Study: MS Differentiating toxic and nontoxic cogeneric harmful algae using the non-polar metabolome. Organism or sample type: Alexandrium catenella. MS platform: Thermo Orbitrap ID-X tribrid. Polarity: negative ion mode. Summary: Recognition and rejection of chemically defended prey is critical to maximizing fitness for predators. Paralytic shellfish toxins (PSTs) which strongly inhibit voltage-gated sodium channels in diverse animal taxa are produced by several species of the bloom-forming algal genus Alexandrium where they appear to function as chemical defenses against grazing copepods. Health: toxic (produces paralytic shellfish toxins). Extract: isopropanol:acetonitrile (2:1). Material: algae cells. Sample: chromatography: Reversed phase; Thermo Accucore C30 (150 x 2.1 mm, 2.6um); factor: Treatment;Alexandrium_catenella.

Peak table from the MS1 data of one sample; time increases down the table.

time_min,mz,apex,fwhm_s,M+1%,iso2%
0.76,456.864,1.8e5,3,-,-
0.76,512.886,1.7e5,3,-,-
0.76,334.851,1.7e5,4,-,-
0.76,280.921,1.7e5,3,-,-
0.76,394.079,1.7e5,7,-,-
0.76,400.902,1.6e5,4,-,-
0.76,209.962,1.5e5,6,-,-
0.76,182.046,1.5e5,4,-,-
0.76,264.868,1.5e5,3,-,-
0.76,448.832,1.5e5,3,-,-
0.76,342.883,1.4e5,3,-,-
0.76,352.912,1.4e5,4,-,-
0.76,436.126,1.4e5,4,-,-
0.76,332.854,1.3e5,3,-,-
0.76,191.922,1.3e5,5,-,-
0.76,236.838,1.3e5,6,-,-
0.76,344.880,1.3e5,2,-,-
0.76,209.949,1.3e5,5,-,-
0.76,201.951,1.2e5,6,-,-
0.76,434.869,1.2e5,5,-,-
0.76,310.860,1.1e5,4,-,-
0.76,314.794,1.1e5,4,-,-
0.76,305.903,1.0e5,4,-,-
0.76,220.932,9.6e4,4,-,-
0.76,362.940,9.5e4,4,-,-
0.76,322.825,9.2e4,3,-,-
0.76,295.874,9.0e4,4,-,-
0.76,314.855,8.9e4,3,-,-
0.76,565.321,8.9e4,4,-,-
0.76,321.889,8.6e4,4,-,-
0.76,309.065,8.6e4,5,-,-
0.77,366.881,3.9e5,5,-,-
0.77,330.917,3.8e5,6,26,-
0.77,215.033,3.5e5,6,-,-
0.77,408.934,2.4e5,6,-,-
0.77,209.013,2.1e5,6,-,-
0.77,367.882,2.0e5,4,-,-
0.77,232.844,1.8e5,6,-,-
0.77,176.983,1.6e5,6,-,-
0.77,276.893,1.6e5,4,-,-
